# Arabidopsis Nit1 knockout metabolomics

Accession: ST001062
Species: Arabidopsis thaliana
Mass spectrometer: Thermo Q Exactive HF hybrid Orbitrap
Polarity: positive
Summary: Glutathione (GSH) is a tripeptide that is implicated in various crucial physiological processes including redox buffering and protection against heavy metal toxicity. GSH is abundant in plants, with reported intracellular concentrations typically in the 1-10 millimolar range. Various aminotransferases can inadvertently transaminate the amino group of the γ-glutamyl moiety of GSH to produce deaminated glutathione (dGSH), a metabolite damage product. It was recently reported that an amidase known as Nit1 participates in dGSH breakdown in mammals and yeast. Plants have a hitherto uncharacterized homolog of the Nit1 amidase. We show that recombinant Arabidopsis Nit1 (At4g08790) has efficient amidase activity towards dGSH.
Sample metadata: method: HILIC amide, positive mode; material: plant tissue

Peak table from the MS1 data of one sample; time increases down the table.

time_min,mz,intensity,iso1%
1.20,144.982,2.9e6,-
1.20,179.074,2.4e6,-
1.20,123.117,2.1e6,-
1.20,416.066,2.0e6,-
1.20,418.081,1.9e6,-
1.20,169.123,1.3e6,-
1.20,321.167,1.0e6,-
1.21,158.097,3.6e6,-
1.21,218.121,9.5e5,-
1.22,184.020,6.2e6,-
1.22,191.121,5.1e6,13
1.22,146.550,1.7e6,-
1.22,336.108,9.0e5,-
1.22,221.092,5.3e6,-
1.22,145.579,1.8e6,-
1.22,65.006,1.5e6,-
1.22,75.026,1.5e6,-
1.22,117.037,1.3e6,-
1.22,447.347,1.0e6,-
1.23,147.061,4.1e6,-
1.23,63.998,2.7e6,-
1.23,82.065,2.2e6,-
1.23,85.011,1.8e6,-
1.23,313.102,9.2e5,-
1.24,81.034,1.4e6,-
1.24,149.074,3.7e6,-
1.24,210.062,1.4e6,-
1.26,175.087,3.1e6,-
1.26,130.065,1.0e6,-
1.26,223.154,8.4e5,-
1.27,152.128,2.0e6,-
1.27,135.102,1.8e6,-
1.27,102.055,1.8e6,-
1.27,157.084,1.2e6,-
1.27,117.091,8.1e5,-
1.27,792.563,4.5e6,48
1.27,613.484,8.4e5,47
1.28,244.191,6.6e6,16
1.28,226.180,3.8e6,14
1.28,112.076,9.2e5,-
1.29,103.087,1.2e6,-
1.29,173.081,1.1e6,-
1.30,149.063,4.9e6,7
1.30,585.452,1.9e6,42
1.30,118.065,1.8e6,-
1.30,785.461,1.6e6,39
1.30,769.487,9.6e5,49
1.30,61.040,9.4e5,-
1.30,266.071,9.2e5,-
1.31,102.055,2.9e6,-
1.31,236.114,1.8e6,12
1.31,172.097,1.3e6,8
1.31,218.121,9.0e5,-
1.32,142.087,1.7e6,8
1.32,92.037,1.2e6,-
1.32,241.980,8.4e5,-
1.33,230.175,1.5e6,-
1.33,212.165,1.3e6,-
1.34,400.124,4.5e6,19
1.34,200.128,3.7e6,-
1.34,381.166,2.4e6,-
1.34,358.090,1.9e6,-
1.34,167.082,8.2e5,-
1.35,282.029,2.3e6,-
1.35,84.025,1.4e6,-
1.35,304.082,1.4e6,-
1.35,198.149,1.3e6,-
1.35,264.030,1.0e6,-
1.36,250.003,5.7e6,-
1.36,114.055,3.2e6,-
1.36,135.048,2.1e6,4
1.36,254.085,1.7e6,-
1.36,129.102,1.6e6,-
1.36,144.066,8.1e5,-
1.36,221.121,6.8e6,-
1.36,237.087,6.1e6,10
1.36,142.123,4.8e6,-
1.36,203.110,2.5e6,-
1.36,209.081,2.5e6,-
1.36,124.112,2.3e6,-
1.36,224.024,2.2e6,-
1.36,240.069,1.8e6,-
1.36,593.277,1.8e6,-
1.36,279.120,1.8e6,-
1.36,204.106,1.6e6,-
1.36,153.091,1.6e6,-
1.36,152.107,1.4e6,-
1.36,165.112,1.4e6,-
1.36,125.096,1.3e6,-
1.36,107.086,1.1e6,-
1.36,359.095,1.0e6,-
1.36,236.024,9.6e5,-
1.37,335.161,4.7e6,-
1.37,212.024,3.6e6,-
1.37,180.069,3.4e6,-
1.37,207.105,2.7e6,-
1.37,344.054,2.4e6,-
1.37,252.018,2.2e6,-
1.37,179.110,1.8e6,-
1.37,189.095,1.7e6,-
1.37,219.077,1.5e6,-
1.37,132.102,1.5e6,-
1.37,230.031,1.4e6,-
1.37,333.134,1.3e6,-
1.37,114.037,1.2e6,-
1.37,402.140,1.2e6,-
1.37,308.045,9.5e5,-
1.37,137.060,9.5e5,-
1.37,182.082,9.2e5,-
1.38,86.060,7.2e6,-
1.38,266.034,6.1e6,-
1.38,130.050,5.6e6,-
1.38,156.102,5.4e6,9
1.38,321.148,3.9e6,13
1.38,174.113,2.8e6,-
1.38,191.085,2.8e6,-
1.38,148.025,2.5e6,-
1.38,130.159,2.3e6,-
1.38,251.089,2.0e6,-
1.38,112.039,1.9e6,-
1.38,128.107,1.3e6,-
1.38,111.055,1.1e6,-
1.38,139.076,9.8e5,-
1.38,195.992,8.3e5,-
1.38,159.113,1.8e6,-
1.38,60.045,1.1e6,-
1.39,102.128,4.7e6,-
1.39,192.077,2.9e6,10
1.39,188.092,2.4e6,-
1.39,194.067,2.2e6,-
1.39,229.071,1.9e6,-
1.39,162.059,1.5e6,-
1.39,264.108,1.3e6,-
1.39,176.074,1.1e6,-
1.40,610.214,7.5e6,31
1.40,84.045,6.7e6,5
1.40,144.982,5.1e6,-
1.40,571.473,4.7e6,38
1.40,760.513,4.3e6,49
1.40,573.489,4.0e6,41
1.40,762.528,3.7e6,38
1.40,207.066,3.2e6,12
1.40,212.150,2.8e6,-
1.40,593.187,1.9e6,32
1.40,579.536,1.6e6,42
1.40,575.504,1.5e6,42
1.40,764.544,1.3e6,36
1.40,743.487,1.2e6,42
1.40,549.489,1.2e6,35
1.40,63.907,9.8e5,-
1.40,631.144,9.7e5,28
1.40,745.502,8.9e5,44
1.40,768.576,8.3e5,50
1.40,351.108,8.1e5,15
1.41,239.149,6.8e6,12
1.41,256.176,4.8e6,10
1.41,102.128,4.5e6,-
1.41,374.145,1.1e6,21
1.41,110.060,8.5e5,-
1.41,300.202,5.2e6,11
1.41,283.176,1.2e6,12
1.42,354.068,1.2e6,15
1.43,344.229,5.8e6,15
1.43,125.071,1.9e6,9
1.43,164.074,1.6e6,8
1.43,524.177,8.2e5,31
1.44,221.092,6.8e6,12
1.44,279.138,4.6e6,12
1.44,149.075,3.2e6,6
1.44,388.255,2.9e6,16
1.44,261.127,1.3e6,-
1.44,111.055,9.5e5,-
1.46,168.123,5.1e6,7
1.47,79.021,5.9e6,3
1.47,128.071,1.3e6,6
1.47,432.281,1.6e6,20
1.47,229.038,1.4e6,10
1.47,213.064,1.3e6,-
1.48,181.097,1.8e6,11
1.48,130.050,1.2e6,-
1.48,61.040,1.2e6,-
1.48,194.031,8.1e5,-
1.50,88.076,3.8e6,-
1.50,92.037,1.0e6,7
1.51,118.086,1.5e6,8
1.51,218.007,1.0e6,-
1.52,146.060,1.6e6,-
1.53,124.059,5.2e6,2
1.53,252.019,2.3e6,8
1.53,118.065,1.8e6,-
1.57,61.040,1.1e6,-
1.58,88.076,3.7e6,5
1.59,166.036,1.7e6,5
1.61,174.113,1.6e6,6
1.61,195.123,1.2e6,10
1.62,130.159,1.7e6,-
1.63,116.071,1.6e6,-
1.64,191.082,5.5e6,11
1.64,88.076,3.7e6,-
1.64,126.055,1.5e6,9
1.64,103.956,1.5e6,-
1.64,229.038,9.6e5,8
1.64,118.065,1.8e6,-
1.65,121.966,3.4e6,-
1.65,104.071,2.2e6,3
1.65,123.055,1.7e6,-
1.65,105.954,1.7e6,-
1.66,103.956,3.9e6,-
1.66,121.040,2.2e6,-
1.66,123.965,1.5e6,-
1.67,170.118,4.5e6,-
1.68,151.079,4.0e6,7
1.68,130.159,1.9e6,-
1.68,470.203,1.1e6,25
1.68,61.040,1.0e6,-
1.68,139.050,3.9e6,7
1.69,121.040,2.1e6,7
1.69,123.048,1.2e6,-
1.71,88.076,3.6e6,-
1.71,322.093,1.7e6,16
1.72,290.070,1.3e6,12
1.72,96.045,1.2e6,-
1.73,308.125,1.1e6,13
1.74,214.253,2.1e6,17
1.74,146.064,4.5e6,-
1.75,238.100,1.0e6,14
1.78,88.076,3.5e6,-
1.79,158.027,4.5e6,-
1.80,88.076,3.7e6,-
1.80,61.040,1.0e6,-
1.80,87.055,9.1e5,-
1.81,118.065,1.9e6,-
1.82,206.121,2.8e6,10
1.86,88.076,3.4e6,-
1.86,387.202,1.2e6,24
1.86,130.050,1.2e6,-
1.88,146.064,4.4e6,-
1.88,137.063,1.8e6,-
1.91,119.053,1.4e6,6
1.92,813.259,9.9e5,-
1.94,303.134,1.6e6,18
1.94,146.081,1.2e6,6
1.94,829.233,1.1e6,41
1.95,122.097,5.1e6,9
1.96,282.155,2.1e6,14
1.96,235.181,1.0e6,15
1.96,210.098,2.6e6,7
1.97,91.054,9.1e5,-
1.98,535.182,5.2e6,29
1.98,808.303,4.3e6,41
1.98,168.066,2.1e6,10
1.98,92.037,1.2e6,-
2.00,263.176,1.3e6,14
2.00,144.175,2.4e6,9
2.01,91.054,3.0e6,9
2.01,180.102,2.8e6,11
2.03,118.065,5.1e6,-
2.03,419.156,1.6e6,21
2.03,436.227,8.7e5,-
2.03,147.044,4.2e6,12
2.03,91.054,3.5e6,-
2.03,109.043,3.3e6,-
2.03,436.146,1.7e6,22
2.03,316.139,1.3e6,17
2.04,179.074,3.7e6,8
2.04,161.063,3.4e6,9
2.05,133.101,4.1e6,-
2.06,118.065,4.6e6,11
2.06,127.123,3.0e6,9
2.07,137.096,3.5e6,10
2.07,109.046,1.8e6,-
2.08,155.070,6.8e6,10
2.08,133.101,4.9e6,10
2.08,137.060,2.7e6,11
2.08,123.044,2.2e6,9
2.08,225.076,2.0e6,14
2.08,105.034,2.0e6,11
2.08,95.049,1.7e6,-
2.08,388.234,1.6e6,23
2.08,67.054,1.4e6,-
2.08,156.102,8.6e5,-
2.09,207.077,2.1e6,12
2.09,146.060,2.0e6,15
2.10,130.050,1.6e6,-
2.11,88.076,3.4e6,-
2.11,188.128,3.3e6,-
2.11,86.060,2.2e6,-
2.11,146.081,2.0e6,10
2.11,160.076,1.1e6,-
2.11,183.066,9.8e5,-
2.12,369.191,5.9e6,20
2.12,223.133,5.4e6,12
2.12,392.075,2.3e6,19
2.12,376.101,1.4e6,16
2.12,220.082,1.4e6,-
2.12,174.055,1.1e6,8
2.12,110.993,9.2e5,-
2.15,165.128,7.1e6,12
2.15,302.160,5.9e6,16
2.15,189.128,4.6e6,14
2.15,183.138,4.0e6,11
2.15,147.117,2.8e6,11
2.15,123.081,2.3e6,-
2.15,149.096,2.3e6,11
2.15,323.053,1.2e6,-
2.15,127.039,1.2e6,-
2.15,205.071,1.1e6,-
2.16,387.202,7.1e6,19
2.16,409.184,1.9e6,22
2.16,425.158,3.6e6,19
2.16,167.107,1.9e6,11
2.16,432.260,1.9e6,21
2.16,85.029,1.4e6,-
2.17,285.097,6.4e6,15
2.17,180.087,4.4e6,-
2.17,107.086,3.7e6,10
2.17,136.062,3.5e6,-
2.17,105.070,1.2e6,-
2.17,307.079,1.1e6,-
2.17,179.143,8.3e5,-
2.18,155.154,2.1e6,-
2.19,526.265,2.8e6,-
2.19,121.101,1.7e6,-
2.19,195.062,1.4e6,-
2.19,105.954,8.8e5,-
2.19,360.019,8.4e5,-
2.20,103.956,1.9e6,-
2.20,121.966,1.3e6,-
2.20,123.965,9.7e5,-
2.21,102.055,2.5e6,-
2.21,393.189,1.4e6,24
2.21,437.121,9.7e5,-
2.21,74.524,9.1e5,-
2.21,527.269,8.3e5,-
2.21,409.163,2.5e6,25
2.21,280.139,2.5e6,14
2.21,416.265,1.7e6,27
2.21,74.523,1.5e6,-
2.21,101.060,1.4e6,-
2.21,310.132,1.3e6,18
2.21,245.102,1.3e6,-
2.22,146.064,4.8e6,-
2.22,404.156,2.0e6,18
2.22,149.133,2.0e6,16
2.22,135.081,1.6e6,-
2.22,263.113,1.5e6,9
2.23,138.100,8.3e5,-
2.23,366.213,4.7e6,18
2.23,376.197,1.7e6,18
2.23,197.118,1.6e6,12
2.24,187.133,1.0e6,15
2.24,122.097,8.6e5,-
2.26,319.150,2.6e6,15
2.26,268.140,1.4e6,12
2.26,385.186,1.1e6,23
2.26,169.123,8.4e5,-
2.27,266.160,9.6e5,-
2.29,282.155,6.3e6,-
2.29,206.066,1.1e6,-
2.29,156.066,9.4e5,-
2.29,174.076,9.3e5,-
2.31,173.071,7.4e6,-
2.31,224.077,6.1e6,-
2.31,186.076,1.8e6,-
2.31,175.148,1.6e6,-
2.31,133.052,1.1e6,-
2.31,139.076,9.3e5,-
2.31,533.242,9.0e5,-
2.31,388.234,9.0e5,-
2.31,380.182,8.8e5,-
2.31,113.035,8.8e5,-
2.31,387.129,8.4e5,26
2.31,283.159,8.1e5,-
2.32,316.212,9.3e5,-
2.32,274.274,8.7e5,-
2.34,431.393,6.3e6,29
2.34,163.043,1.1e6,-
2.34,130.159,7.0e6,9
2.34,103.058,4.3e6,-
2.34,418.208,3.8e6,20
2.34,243.098,2.6e6,11
2.34,91.054,2.1e6,9
2.34,290.070,2.0e6,-
2.34,239.128,2.0e6,15
2.34,146.060,1.0e6,-
2.36,116.144,1.9e6,-
2.36,189.040,1.1e6,-
2.36,345.145,8.3e5,29
2.37,223.133,3.8e6,13
2.37,242.087,2.9e6,-
2.37,183.065,1.6e6,9
2.37,184.061,1.6e6,11
2.37,188.092,1.2e6,10
2.37,205.123,1.0e6,15
2.37,170.081,1.0e6,-
2.37,142.123,9.7e5,-
2.37,209.081,9.0e5,-
2.37,157.097,9.0e5,-
2.37,402.213,8.4e5,21
2.37,207.179,1.2e6,-
